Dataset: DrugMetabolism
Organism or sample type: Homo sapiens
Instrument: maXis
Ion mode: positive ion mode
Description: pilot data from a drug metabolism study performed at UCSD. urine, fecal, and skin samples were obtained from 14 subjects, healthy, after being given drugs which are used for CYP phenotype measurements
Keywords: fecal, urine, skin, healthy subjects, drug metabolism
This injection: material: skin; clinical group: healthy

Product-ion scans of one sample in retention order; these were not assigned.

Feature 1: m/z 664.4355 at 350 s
No.,mass/charge,rel. int. %
1,87.0358,4
2,117.0879,11
3,283.2563,6
4,325.2021,5
5,365.1319,5
6,379.1536,5
7,554.3701,5
8,653.4467,6
9,661.3655,18
10,661.4680,16
11,661.9459,7
12,662.3711,6
13,662.4445,40
14,664.4360,100

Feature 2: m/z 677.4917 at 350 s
No.,mass/charge,rel. int. %
1,108.0825,28
2,117.0883,39
3,137.1042,18
4,166.1274,11
5,175.1306,34
6,204.1515,23
7,233.1737,26
8,262.1971,15
9,291.2180,12
10,337.1044,47
11,365.1359,100
12,366.1389,16
13,674.5128,12
14,675.4462,11

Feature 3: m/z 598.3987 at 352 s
No.,mass/charge,rel. int. %
1,133.0824,6
2,232.1254,3
3,243.1534,2
4,309.2871,2
5,313.2561,3
6,317.1700,2
7,423.3573,4
8,469.3526,2
9,562.5091,3
10,587.3992,2
11,595.4201,4
12,596.4013,6
13,596.4973,3
14,598.4001,100

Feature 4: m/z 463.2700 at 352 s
No.,mass/charge,rel. int. %
1,383.3150,100
2,384.3177,23
3,443.3490,4
4,461.3578,4
5,463.2658,5

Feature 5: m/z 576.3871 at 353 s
No.,mass/charge,rel. int. %
1,188.1021,3
2,261.1093,4
3,279.2291,4
4,281.2486,5
5,295.2238,3
6,299.2574,8
7,337.1024,10
8,365.1427,4
9,573.3152,5
10,573.3557,4
11,573.4021,9
12,573.4858,5
13,574.4066,5
14,576.3846,100

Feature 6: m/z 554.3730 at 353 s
No.,mass/charge,rel. int. %
1,151.1501,4
2,249.2190,4
3,277.2192,7
4,295.2315,6
5,336.2657,6
6,471.3701,16
7,472.3565,6
8,550.6268,14
9,551.3214,4
10,551.3906,4
11,551.6336,86
12,552.3953,11
13,552.6489,16
14,554.3710,100

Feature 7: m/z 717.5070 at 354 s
No.,mass/charge,rel. int. %
1,99.0775,55
2,115.0712,41
3,117.0880,65
4,157.0996,63
5,175.1301,76
6,186.1230,100
7,215.1439,99
8,244.1637,83
9,273.1892,48
10,447.2982,52
11,505.3268,38
12,621.4124,43
13,715.5009,76
14,717.5082,41

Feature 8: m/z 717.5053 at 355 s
No.,mass/charge,rel. int. %
1,99.0759,43
2,117.0886,81
3,157.1037,45
4,175.1319,59
5,186.1222,100
6,215.1451,52
7,233.1758,40
8,244.1642,71
9,389.2488,33
10,447.2922,41
11,563.3749,37
12,621.4122,38
13,679.4584,39
14,715.5193,84

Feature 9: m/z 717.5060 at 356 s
No.,mass/charge,rel. int. %
1,117.0882,59
2,157.0992,53
3,175.1312,81
4,186.1234,84
5,215.1439,100
6,244.1660,100
7,273.1875,66
8,302.2081,47
9,447.2952,52
10,505.3356,54
11,563.3740,47
12,621.4189,48
13,679.4661,53
14,715.5352,77

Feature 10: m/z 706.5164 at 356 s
No.,mass/charge,rel. int. %
1,99.0759,51
2,108.0831,80
3,117.0881,99
4,137.1040,77
5,166.1242,48
6,175.1303,100
7,204.1531,87
8,233.1732,97
9,262.1941,42
10,291.2175,35
11,365.1353,78
12,702.9574,94
13,703.4583,57
14,703.5228,56

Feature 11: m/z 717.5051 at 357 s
No.,mass/charge,rel. int. %
1,99.0763,35
2,115.0717,33
3,117.0880,56
4,157.1040,32
5,157.1160,29
6,175.1310,49
7,186.1210,100
8,215.1456,56
9,244.1650,79
10,273.1859,50
11,447.2937,28
12,505.3357,36
13,563.3812,31
14,715.5333,36

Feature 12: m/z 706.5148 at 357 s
No.,mass/charge,rel. int. %
1,108.0831,82
2,115.0718,64
3,117.0868,84
4,137.1046,64
5,166.1278,51
6,175.1320,100
7,204.1523,97
8,233.1723,86
9,262.1961,68
10,365.1373,84
11,702.9468,85
12,703.4624,59
13,703.5336,93
14,704.5303,65

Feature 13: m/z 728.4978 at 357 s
No.,mass/charge,rel. int. %
1,99.0772,2
2,101.0953,2
3,117.0877,3
4,175.1319,3
5,186.1211,4
6,233.1738,2
7,337.1021,2
8,447.2914,2
9,724.9612,7
10,725.4791,4
11,725.5233,5
12,726.0208,4
13,726.5122,3
14,728.4973,100

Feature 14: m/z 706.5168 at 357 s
No.,mass/charge,rel. int. %
1,108.0822,81
2,115.0733,43
3,117.0895,100
4,137.1059,65
5,157.1197,31
6,166.1253,30
7,175.1323,65
8,204.1541,37
9,233.1756,88
10,262.1934,36
11,365.1358,66
12,702.9534,31
13,703.5314,82
14,704.5335,35

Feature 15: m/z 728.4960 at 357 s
No.,mass/charge,rel. int. %
1,115.0725,4
2,117.0867,5
3,137.1057,3
4,166.1302,4
5,233.1757,3
6,273.1873,4
7,424.3673,3
8,563.3821,3
9,724.9715,3
10,725.4775,4
11,725.5430,4
12,726.4719,3
13,726.5423,4
14,728.4946,100

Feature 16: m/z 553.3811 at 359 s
No.,mass/charge,rel. int. %
1,471.3625,17
2,472.3632,8
3,550.6282,93
4,551.3441,6
5,551.4269,9
6,551.6327,55
7,553.3835,100

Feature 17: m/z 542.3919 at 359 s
No.,mass/charge,rel. int. %
1,81.0270,20
2,115.1098,58
3,117.0864,35
4,173.1521,100
5,175.1294,19
6,185.1360,24
7,214.1532,31
8,231.1917,31
9,282.2814,22
10,405.3588,31
11,461.2712,81
12,539.4373,26
13,539.5328,18
14,540.4412,17

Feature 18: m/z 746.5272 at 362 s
No.,mass/charge,rel. int. %
1,117.0910,41
2,159.1359,13
3,175.1349,22
4,186.1224,43
5,215.1431,30
6,233.1736,20
7,244.1651,28
8,273.1819,17
9,302.2087,20
10,505.3331,25
11,743.5148,21
12,743.5695,63
13,744.5683,30
14,744.8391,100

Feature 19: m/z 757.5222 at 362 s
No.,mass/charge,rel. int. %
1,175.1308,9
2,204.1537,4
3,215.1561,3
4,273.2043,3
5,405.3399,3
6,445.2281,4
7,496.3275,3
8,511.4026,2
9,753.9760,3
10,754.5420,5
11,755.0461,4
12,755.4371,3
13,755.5955,59
14,757.5178,100

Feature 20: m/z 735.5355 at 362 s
No.,mass/charge,rel. int. %
1,108.0838,50
2,117.0856,43
3,157.1203,35
4,166.1252,58
5,175.1308,100
6,204.1514,36
7,233.1764,81
8,262.1946,37
9,267.1750,26
10,273.1831,43
11,283.2606,29
12,337.1052,24
13,433.3029,24
14,733.5403,79

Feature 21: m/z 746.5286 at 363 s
No.,mass/charge,rel. int. %
1,99.0778,29
2,117.0874,51
3,175.1313,34
4,186.1224,60
5,215.1469,67
6,244.1657,57
7,273.1855,41
8,302.2105,36
9,447.2925,30
10,505.3352,32
11,621.4178,31
12,679.4590,40
13,743.5532,26
14,744.8423,100

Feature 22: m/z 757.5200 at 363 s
No.,mass/charge,rel. int. %
1,117.0891,2
2,175.1283,3
3,233.1707,2
4,302.2106,3
5,309.2839,2
6,325.2142,2
7,337.1039,5
8,445.2328,4
9,745.4891,2
10,754.5181,3
11,754.5902,2
12,755.4501,2
13,755.5956,30
14,757.5197,100

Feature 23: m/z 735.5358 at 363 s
No.,mass/charge,rel. int. %
1,99.0779,22
2,101.0922,26
3,108.0815,38
4,115.0727,52
5,117.0879,80
6,137.1042,67
7,166.1259,34
8,175.1313,100
9,204.1498,27
10,224.1729,22
11,233.1769,61
12,262.1946,29
13,291.2161,28
14,525.3547,23

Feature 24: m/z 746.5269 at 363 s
No.,mass/charge,rel. int. %
1,117.0875,38
2,157.1048,47
3,175.1314,59
4,186.1229,97
5,215.1428,78
6,233.1740,45
7,244.1652,71
8,273.1863,50
9,302.2052,35
10,389.2536,38
11,447.2953,33
12,505.3336,38
13,679.4560,29
14,744.8422,100

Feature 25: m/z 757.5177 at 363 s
No.,mass/charge,rel. int. %
1,102.0939,1
2,186.1223,3
3,244.1652,2
4,273.1880,1
5,337.1040,6
6,445.2353,2
7,447.2906,1
8,563.3642,1
9,621.4066,1
10,754.5111,2
11,755.0482,3
12,755.4390,1
13,755.6016,26
14,757.5186,100

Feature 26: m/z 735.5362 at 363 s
No.,mass/charge,rel. int. %
1,99.0759,28
2,108.0824,70
3,115.0717,44
4,117.0888,44
5,137.1043,54
6,157.1206,33
7,166.1271,39
8,175.1317,98
9,195.1484,18
10,204.1516,43
11,233.1749,100
12,262.1975,32
13,291.2183,25
14,467.3029,16

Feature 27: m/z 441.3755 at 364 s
No.,mass/charge,rel. int. %
1,95.0801,10
2,109.0989,27
3,123.1154,15
4,185.1300,13
5,205.1949,21
6,217.1878,17
7,235.1771,9
8,237.1854,9
9,317.2429,20
10,343.2600,10
11,423.3562,10
12,425.3833,29
13,439.3568,18
14,441.3773,100

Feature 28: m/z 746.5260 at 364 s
No.,mass/charge,rel. int. %
1,117.0880,55
2,157.1196,32
3,175.1309,42
4,186.1232,73
5,215.1435,58
6,233.1734,37
7,244.1652,51
8,273.1837,46
9,331.2336,33
10,389.2531,38
11,447.2953,50
12,563.3710,46
13,621.4191,34
14,744.8413,100

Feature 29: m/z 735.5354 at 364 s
No.,mass/charge,rel. int. %
1,99.0764,44
2,101.0935,25
3,108.0819,68
4,115.0728,39
5,117.0871,73
6,137.1049,45
7,157.1214,25
8,166.1256,94
9,175.1322,100
10,204.1514,59
11,233.1738,99
12,262.1969,39
13,291.2179,38
14,467.3058,29

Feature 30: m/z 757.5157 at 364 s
No.,mass/charge,rel. int. %
1,87.0380,1
2,115.0723,2
3,117.0875,3
4,175.1231,1
5,215.1447,2
6,337.1043,8
7,338.1067,2
8,389.2484,2
9,447.3084,2
10,754.5847,2
11,755.0363,3
12,755.5200,3
13,755.5993,26
14,757.5170,100

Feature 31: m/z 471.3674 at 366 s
No.,mass/charge,rel. int. %
1,133.0843,3
2,468.3818,3
3,469.1839,3
4,469.3860,78
5,471.3678,100

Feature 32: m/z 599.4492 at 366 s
No.,mass/charge,rel. int. %
1,146.0874,4
2,229.0042,4
3,301.2879,4
4,337.1058,4
5,339.1772,4
6,355.2852,4
7,413.3860,4
8,515.4182,4
9,516.3924,4
10,585.8943,4
11,596.4543,6
12,597.4425,9
13,597.4710,15
14,599.4498,100

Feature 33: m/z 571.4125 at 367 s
No.,mass/charge,rel. int. %
1,81.0257,14
2,115.1086,28
3,117.0884,14
4,173.1529,52
5,175.1328,13
6,185.1332,34
7,214.1560,15
8,231.1988,12
9,243.1764,19
10,429.2822,18
11,487.3225,13
12,552.5002,27
13,553.4989,16
14,569.4365,100

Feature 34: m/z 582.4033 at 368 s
No.,mass/charge,rel. int. %
1,101.0577,2
2,115.1075,6
3,173.1533,3
4,260.2366,3
5,337.1081,3
6,338.1041,3
7,505.3054,17
8,506.3035,3
9,561.5040,4
10,579.3557,3
11,579.4178,3
12,579.6608,3
13,580.4276,4
14,582.4045,100

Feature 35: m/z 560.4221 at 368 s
No.,mass/charge,rel. int. %
1,77.0535,10
2,101.0927,10
3,115.1104,69
4,117.0867,100
5,157.1196,13
6,173.1512,19
7,174.1373,10
8,175.1340,16
9,176.1318,24
10,217.0988,14
11,233.1726,29
12,447.2628,11
13,557.4263,43
14,558.4434,15

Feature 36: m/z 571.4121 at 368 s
No.,mass/charge,rel. int. %
1,81.0260,32
2,115.1080,44
3,117.0895,39
4,173.1524,93
5,175.1331,16
6,185.1320,44
7,214.1551,42
8,231.1911,20
9,233.1768,29
10,243.1793,19
11,272.2023,19
12,317.1724,22
13,493.4109,21
14,569.4396,100

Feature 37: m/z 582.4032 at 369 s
No.,mass/charge,rel. int. %
1,175.1273,3
2,244.2194,3
3,280.2722,3
4,337.1054,2
5,396.3463,2
6,503.2985,3
7,505.3013,15
8,506.3083,3
9,507.3059,3
10,561.5143,4
11,579.4221,5
12,580.3488,3
13,580.4261,4
14,582.4029,100

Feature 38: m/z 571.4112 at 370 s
No.,mass/charge,rel. int. %
1,117.0875,25
2,173.1507,47
3,177.1112,15
4,214.1541,36
5,243.1738,12
6,261.1070,16
7,283.1837,14
8,317.1760,26
9,337.1058,24
10,395.3604,15
11,423.3670,32
12,424.3662,14
13,493.4024,36
14,569.4438,100

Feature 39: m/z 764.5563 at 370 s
No.,mass/charge,rel. int. %
1,108.0821,61
2,115.0719,34
3,117.0883,100
4,118.0915,22
5,137.1026,40
6,157.1215,47
7,175.1316,97
8,204.1517,33
9,233.1750,57
10,291.2141,24
11,349.2586,39
12,573.3023,24
13,761.5745,49
14,762.5878,47

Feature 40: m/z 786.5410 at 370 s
No.,mass/charge,rel. int. %
1,117.0915,4
2,365.1379,20
3,366.1369,9
4,445.2433,5
5,782.6202,28
6,783.5425,20
7,783.5984,28
8,783.8771,9
9,784.1659,4
10,784.2114,6
11,784.5457,7
12,784.6065,9
13,784.9279,4
14,786.5366,100

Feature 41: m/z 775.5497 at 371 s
No.,mass/charge,rel. int. %
1,117.0873,88
2,157.1018,48
3,175.1329,51
4,186.1231,93
5,215.1454,92
6,233.1756,63
7,244.1647,82
8,273.1836,100
9,302.2066,91
10,331.2282,51
11,360.2490,47
12,447.2933,45
13,505.3373,61
14,679.4732,43

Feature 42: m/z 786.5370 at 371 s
No.,mass/charge,rel. int. %
1,273.1821,3
2,291.2159,2
3,365.1366,7
4,366.1388,2
5,589.5532,3
6,617.3275,3
7,621.4213,3
8,782.6149,13
9,783.5537,9
10,783.6131,12
11,783.8787,4
12,784.2009,6
13,784.5936,7
14,786.5379,100

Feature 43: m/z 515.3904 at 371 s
No.,mass/charge,rel. int. %
1,151.1487,4
2,173.0786,4
3,177.1246,4
4,183.1092,4
5,237.1853,4
6,239.1750,4
7,251.1165,4
8,290.2192,4
9,304.2839,4
10,512.4058,30
11,513.3279,4
12,513.3994,8
13,513.4849,5
14,515.3925,100

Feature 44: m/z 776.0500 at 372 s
No.,mass/charge,rel. int. %
1,101.0926,41
2,115.0715,55
3,117.0885,89
4,175.1307,100
5,186.1234,88
6,215.1446,78
7,233.1740,47
8,244.1647,76
9,273.1880,68
10,302.2080,58
11,331.2305,69
12,447.2938,40
13,505.3379,61
14,563.3819,45

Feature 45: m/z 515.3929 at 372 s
No.,mass/charge,rel. int. %
1,114.9600,4
2,117.0885,6
3,135.0416,5
4,155.0988,4
5,173.0736,5
6,197.1079,3
7,252.1383,4
8,261.1099,5
9,277.1601,4
10,489.8052,6
11,512.3515,6
12,512.4005,17
13,513.4113,8
14,515.3934,100

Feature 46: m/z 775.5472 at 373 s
No.,mass/charge,rel. int. %
1,117.0880,49
2,157.0999,44
3,157.1202,33
4,175.1316,53
5,186.1228,92
6,215.1436,85
7,233.1725,31
8,244.1641,98
9,273.1874,100
10,302.2077,43
11,389.2524,37
12,447.2968,31
13,505.3344,33
14,772.0210,32

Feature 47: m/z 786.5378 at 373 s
No.,mass/charge,rel. int. %
1,157.1010,1
2,186.1202,2
3,365.1388,5
4,617.3436,2
5,621.4393,1
6,782.6174,7
7,783.5384,5
8,783.6185,5
9,783.8666,1
10,783.8968,2
11,784.0668,3
12,784.2073,4
13,784.5546,3
14,786.5381,100

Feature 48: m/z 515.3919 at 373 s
No.,mass/charge,rel. int. %
1,112.1231,3
2,123.0475,4
3,125.0969,4
4,173.0797,3
5,233.1132,4
6,291.1159,3
7,347.1855,3
8,489.7899,3
9,489.8407,4
10,495.4644,3
11,512.3979,4
12,512.8447,3
13,513.3856,3
14,515.3932,100

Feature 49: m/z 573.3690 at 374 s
No.,mass/charge,rel. int. %
1,85.0966,10
2,89.0564,13
3,133.0805,24
4,177.1152,15
5,283.1732,24
6,299.2950,21
7,319.1864,14
8,337.1139,18
9,343.3187,10
10,365.1326,13
11,449.3858,9
12,493.4089,100
13,494.4135,21
14,571.3969,11

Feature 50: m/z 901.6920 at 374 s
No.,mass/charge,rel. int. %
1,101.0883,2
2,157.1091,2
3,233.1733,2
4,283.2620,2
5,309.2817,2
6,450.3410,2
7,470.8058,2
8,841.9092,2
9,897.6252,2
10,897.6731,3
11,897.7586,2
12,898.6688,2
13,899.6251,4
14,901.6947,100

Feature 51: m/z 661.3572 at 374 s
No.,mass/charge,rel. int. %
1,108.0828,7
2,117.0884,7
3,133.0815,3
4,157.1166,3
5,166.1265,3
6,175.1311,5
7,233.1739,5
8,337.1025,3
9,411.3598,4
10,581.4684,4
11,658.4954,6
12,659.4536,5
13,659.4974,4
14,661.3599,100

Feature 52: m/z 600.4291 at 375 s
No.,mass/charge,rel. int. %
1,81.0255,32
2,115.1097,56
3,117.0887,31
4,171.1449,15
5,173.1485,27
6,175.1283,17
7,272.2027,18
8,289.2417,15
9,365.1465,28
10,515.3926,83
11,516.3989,42
12,517.3980,100
13,544.3860,17
14,597.4662,14

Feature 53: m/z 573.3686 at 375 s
No.,mass/charge,rel. int. %
1,89.0558,17
2,133.0514,9
3,133.0851,14
4,177.1101,16
5,261.1040,6
6,277.2278,8
7,283.1757,24
8,337.1068,12
9,343.3184,11
10,493.4118,100
11,494.4149,27
12,495.4085,9
13,570.4579,7
14,571.4627,9

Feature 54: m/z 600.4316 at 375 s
No.,mass/charge,rel. int. %
1,81.0256,69
2,115.1097,54
3,117.0879,54
4,173.1530,100
5,175.1322,36
6,185.1356,46
7,214.1564,76
8,228.9999,25
9,231.1982,26
10,487.3273,38
11,515.3926,69
12,516.3987,39
13,517.4006,69
14,598.4728,26

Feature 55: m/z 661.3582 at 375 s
No.,mass/charge,rel. int. %
1,99.0770,3
2,101.0967,2
3,108.0796,3
4,117.0861,8
5,137.1059,3
6,175.1349,3
7,177.1094,3
8,233.1761,5
9,551.3235,3
10,581.4681,4
11,621.4453,2
12,658.4816,3
13,659.4921,6
14,661.3559,100

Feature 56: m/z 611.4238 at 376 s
No.,mass/charge,rel. int. %
1,110.0613,2
2,165.1238,2
3,215.1437,4
4,267.1509,3
5,365.1477,2
6,408.3752,3
7,423.3654,4
8,425.3824,6
9,461.3439,2
10,546.9966,2
11,609.3395,3
12,609.4514,5
13,609.5060,5
14,611.4250,100

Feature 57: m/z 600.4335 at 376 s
No.,mass/charge,rel. int. %
1,81.0267,41
2,115.1085,79
3,117.0883,15
4,173.1511,100
5,185.1326,73
6,214.1528,52
7,231.1968,28
8,233.1739,16
9,243.1782,35
10,365.1364,28
11,515.3933,28
12,516.3929,24
13,517.3972,44
14,518.4068,17

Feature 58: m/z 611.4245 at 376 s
No.,mass/charge,rel. int. %
1,173.1524,3
2,205.1924,4
3,219.1743,2
4,296.2971,2
5,301.2131,3
6,341.3486,2
7,348.7520,2
8,407.3640,4
9,425.3736,3
10,531.3698,2
11,601.7438,2
12,608.4943,3
13,609.5195,5
14,611.4239,100

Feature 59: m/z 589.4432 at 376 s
No.,mass/charge,rel. int. %
1,99.0766,15
2,101.0871,15
3,115.1090,38
4,117.0877,100
5,173.1505,50
6,175.1300,71
7,233.1736,41
8,291.2095,19
9,309.2256,14
10,349.2624,11
11,493.3954,21
12,510.4475,26
13,587.4307,11
14,589.4371,24

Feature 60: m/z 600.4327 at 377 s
No.,mass/charge,rel. int. %
1,81.0256,31
2,115.1082,76
3,117.0900,28
4,173.1531,100
5,185.1340,51
6,214.1542,83
7,231.1943,26
8,233.1738,27
9,272.1997,19
10,289.2423,16
11,301.2206,19
12,365.1361,15
13,371.2452,28
14,429.2791,15

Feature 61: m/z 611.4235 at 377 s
No.,mass/charge,rel. int. %
1,173.1504,2
2,185.1317,4
3,243.1728,2
4,267.1588,2
5,283.2701,2
6,407.3662,2
7,423.3597,4
8,456.3946,2
9,586.3275,2
10,608.4404,2
11,608.4747,3
12,609.3574,2
13,609.4620,3
14,611.4233,100

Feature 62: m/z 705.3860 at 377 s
No.,mass/charge,rel. int. %
1,89.0562,1
2,117.0885,2
3,177.1102,2
4,283.2661,1
5,365.1340,24
6,366.1365,2
7,586.4325,1
8,596.5415,2
9,625.4749,2
10,701.5161,2
11,702.5536,2
12,703.5109,1
13,703.8098,1
14,705.3828,100

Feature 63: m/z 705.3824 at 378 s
No.,mass/charge,rel. int. %
1,89.0545,1
2,117.0884,2
3,133.0824,1
4,283.2612,2
5,365.1354,18
6,366.1378,3
7,367.1374,2
8,585.4326,1
9,604.4346,2
10,625.4807,2
11,626.4958,4
12,702.5051,1
13,703.4404,2
14,705.3807,100

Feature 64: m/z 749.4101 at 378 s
No.,mass/charge,rel. int. %
1,85.0953,2
2,117.0867,4
3,175.1296,3
4,283.2744,2
5,309.1227,2
6,629.4542,3
7,669.5167,4
8,745.5115,22
9,745.5799,3
10,745.8494,14
11,746.1749,5
12,746.8574,2
13,747.4874,2
14,749.4090,100

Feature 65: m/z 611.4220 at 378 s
No.,mass/charge,rel. int. %
1,167.1432,2
2,173.1543,4
3,217.1593,2
4,217.2657,2
5,279.1567,2
6,283.2362,2
7,283.2601,2
8,295.0743,2
9,323.2879,2
10,365.1375,2
11,433.3359,2
12,609.4620,2
13,609.5626,2
14,611.4233,100

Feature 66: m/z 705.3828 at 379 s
No.,mass/charge,rel. int. %
1,133.0844,1
2,217.1098,1
3,247.2506,1
4,249.1453,1
5,283.2623,2
6,365.1349,18
7,366.1497,2
8,585.4352,3
9,613.4825,1
10,625.4957,7
11,626.4911,6
12,703.4778,2
13,703.5270,1
14,705.3820,100

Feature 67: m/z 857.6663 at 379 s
No.,mass/charge,rel. int. %
1,117.0876,4
2,283.2652,6
3,309.2762,2
4,310.2860,2
5,330.2609,2
6,713.5356,2
7,779.5524,9
8,780.5471,3
9,781.5654,3
10,853.6219,3
11,853.6949,3
12,854.6374,4
13,855.6232,4
14,857.6710,100

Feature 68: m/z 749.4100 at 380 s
No.,mass/charge,rel. int. %
1,117.0880,3
2,166.1251,3
3,186.1235,2
4,244.1622,2
5,283.2666,2
6,629.4475,3
7,663.4466,2
8,669.5156,3
9,670.5229,2
10,745.5094,10
11,745.8470,5
12,746.1804,4
13,746.5791,2
14,749.4075,100

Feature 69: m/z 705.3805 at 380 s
No.,mass/charge,rel. int. %
1,89.0547,2
2,133.0837,3
3,177.1110,3
4,264.1865,2
5,283.2632,2
6,299.2978,2
7,365.1361,20
8,366.1404,3
9,367.1372,2
10,585.4350,7
11,625.4915,8
12,626.4892,4
13,703.5068,4
14,705.3814,100

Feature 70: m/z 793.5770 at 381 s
No.,mass/charge,rel. int. %
1,99.0754,22
2,101.0926,21
3,108.0811,45
4,115.0729,20
5,117.0885,50
6,137.1042,24
7,145.1195,31
8,157.1194,19
9,175.1299,66
10,176.1353,17
11,233.1732,100
12,262.1946,43
13,291.2177,32
14,425.3097,16

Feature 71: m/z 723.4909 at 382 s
No.,mass/charge,rel. int. %
1,383.1416,10
2,439.2038,10
3,495.2654,22
4,496.2677,10
5,551.3289,32
6,552.3298,14
7,607.3894,41
8,608.3931,19
9,647.4719,10
10,663.4547,100
11,664.4578,49
12,665.4597,13
13,685.4352,26
14,686.4385,7

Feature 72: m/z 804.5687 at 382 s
No.,mass/charge,rel. int. %
1,101.0911,53
2,117.0894,92
3,175.1301,59
4,186.1215,88
5,215.1450,100
6,233.1754,51
7,244.1645,58
8,273.1859,88
9,302.2078,55
10,447.2940,62
11,505.3374,53
12,621.4169,55
13,800.5389,56
14,801.0413,63

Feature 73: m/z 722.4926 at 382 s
No.,mass/charge,rel. int. %
1,383.1446,6
2,439.2020,9
3,495.2652,23
4,496.2703,8
5,551.3292,32
6,552.3330,15
7,607.3925,45
8,608.3962,18
9,609.3975,5
10,647.4695,7
11,663.4540,100
12,664.4584,53
13,665.4617,11
14,685.4350,18

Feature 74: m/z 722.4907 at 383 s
No.,mass/charge,rel. int. %
1,117.0881,4
2,439.2054,5
3,495.2651,15
4,496.2695,5
5,551.3266,18
6,552.3331,8
7,607.3926,29
8,608.3953,12
9,663.4543,100
10,664.4577,49
11,665.4606,9
12,685.4350,13

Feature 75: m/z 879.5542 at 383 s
No.,mass/charge,rel. int. %
1,217.1036,100
2,218.1088,14

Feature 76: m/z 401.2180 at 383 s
No.,mass/charge,rel. int. %
1,139.1029,7
2,149.9822,7
3,163.0784,8
4,299.1595,7
5,327.9811,11
6,352.6771,86
7,353.1793,27
8,353.6796,55
9,354.1728,14
10,361.6857,8
11,367.9979,11
12,387.0156,9
13,389.7006,11
14,399.3081,100

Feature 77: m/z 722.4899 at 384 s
No.,mass/charge,rel. int. %
1,117.0873,4
2,439.2030,7
3,495.2681,14
4,496.2684,5
5,551.3295,24
6,552.3306,9
7,607.3911,31
8,608.3953,12
9,663.4534,100
10,664.4563,56
11,665.4606,13
12,685.4371,11

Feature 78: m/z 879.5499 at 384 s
No.,mass/charge,rel. int. %
1,217.1036,100
2,218.1089,10

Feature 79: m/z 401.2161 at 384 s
No.,mass/charge,rel. int. %
1,163.0710,22
2,299.1656,15
3,347.9874,12
4,352.6803,99
5,353.1817,44
6,353.6821,45
7,353.9810,12
8,367.9861,14
9,377.0068,13
10,377.9968,35
11,378.9951,23
12,387.0023,25
13,388.7247,12
14,399.3102,100

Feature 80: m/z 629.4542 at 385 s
No.,mass/charge,rel. int. %
1,81.0260,18
2,108.0849,13
3,115.1092,37
4,117.0880,15
5,173.1526,100
6,174.1539,10
7,185.1403,17
8,214.1544,54
9,231.2034,13
10,243.1757,30
11,371.2456,12
12,429.2850,11
13,625.9165,13
14,627.4765,33

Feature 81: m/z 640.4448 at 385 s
No.,mass/charge,rel. int. %
1,133.0842,4
2,174.1534,5
3,214.1621,3
4,217.1044,4
5,295.0818,3
6,325.2014,12
7,326.2046,5
8,337.1048,5
9,411.3633,4
10,559.4254,5
11,601.4799,3
12,637.4977,6
13,638.4885,6
14,640.4447,100

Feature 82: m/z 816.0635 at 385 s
No.,mass/charge,rel. int. %
1,186.1212,3
2,233.1752,2
3,244.1685,2
4,309.2791,4
5,652.5807,3
6,735.5194,12
7,813.0854,5
8,813.6414,48
9,814.5521,11
10,816.0608,100

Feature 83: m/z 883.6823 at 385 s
No.,mass/charge,rel. int. %
1,217.1033,77
2,218.1064,20
3,309.2786,4
4,310.2850,4
5,879.7341,4
6,880.7159,3
7,881.4850,16
8,881.5989,5
9,883.6816,100

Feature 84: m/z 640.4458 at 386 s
No.,mass/charge,rel. int. %
1,243.1788,3
2,283.2664,2
3,325.2000,5
4,337.1046,3
5,407.3023,2
6,411.3449,2
7,559.4240,3
8,620.5186,2
9,637.4145,2
10,637.5334,4
11,638.4442,2
12,638.5106,2
13,638.6170,2
14,640.4438,100

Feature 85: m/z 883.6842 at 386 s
No.,mass/charge,rel. int. %
1,217.1033,43
2,218.1078,14
3,219.1063,2
4,283.2598,2
5,300.0829,2
6,309.2833,4
7,310.2805,4
8,880.0898,3
9,880.5923,2
10,880.6576,3
11,880.7529,2
12,881.4815,13
13,881.6344,4
14,883.6841,100

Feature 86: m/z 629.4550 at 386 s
No.,mass/charge,rel. int. %
1,81.0261,64
2,101.0900,15
3,115.1077,53
4,117.0876,45
5,173.1519,100
6,175.1298,22
7,185.1334,55
8,214.1535,84
9,231.1958,23
10,243.1770,26
11,272.1971,31
12,301.2263,17
13,485.3516,14
14,627.4803,62

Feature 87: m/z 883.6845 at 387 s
No.,mass/charge,rel. int. %
1,157.1205,1
2,217.1039,31
3,218.1077,4
4,283.2683,2
5,879.7346,4
6,880.2687,2
7,880.5979,5
8,880.7236,5
9,881.1052,2
10,881.4964,5
11,881.5737,1
12,881.6575,1
13,881.6960,2
14,883.6811,100

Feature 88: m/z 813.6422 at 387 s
No.,mass/charge,rel. int. %
1,157.1015,2
2,186.1258,2
3,283.2627,5
4,284.2578,2
5,309.2766,2
6,365.1431,2
7,680.4529,2
8,735.5241,3
9,736.5234,3
10,809.5887,2
11,809.7078,2
12,811.5373,2
13,811.6254,5
14,813.6408,100

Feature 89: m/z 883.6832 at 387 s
No.,mass/charge,rel. int. %
1,217.1043,18
2,218.1066,3
3,283.2668,1
4,291.2277,1
5,795.5612,1
6,879.7394,3
7,880.2865,2
8,880.6116,4
9,880.7145,2
10,880.7561,2
11,881.0928,3
12,881.2644,1
13,881.4844,4
14,883.6822,100

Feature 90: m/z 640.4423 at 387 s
No.,mass/charge,rel. int. %
1,173.1567,2
2,214.1559,4
3,284.2586,3
4,311.2993,3
5,325.1989,10
6,326.1957,4
7,337.1082,6
8,338.1248,3
9,532.2657,3
10,622.5972,3
11,637.5427,4
12,637.9655,4
13,638.5955,3
14,640.4472,100

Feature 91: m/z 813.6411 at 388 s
No.,mass/charge,rel. int. %
1,217.1020,2
2,283.2602,5
3,284.2666,2
4,307.2686,1
5,309.2796,2
6,310.2808,1
7,355.0720,2
8,383.2592,2
9,563.3827,2
10,735.5159,2
11,809.6992,3
12,811.6320,2
13,811.6789,2
14,813.6379,100
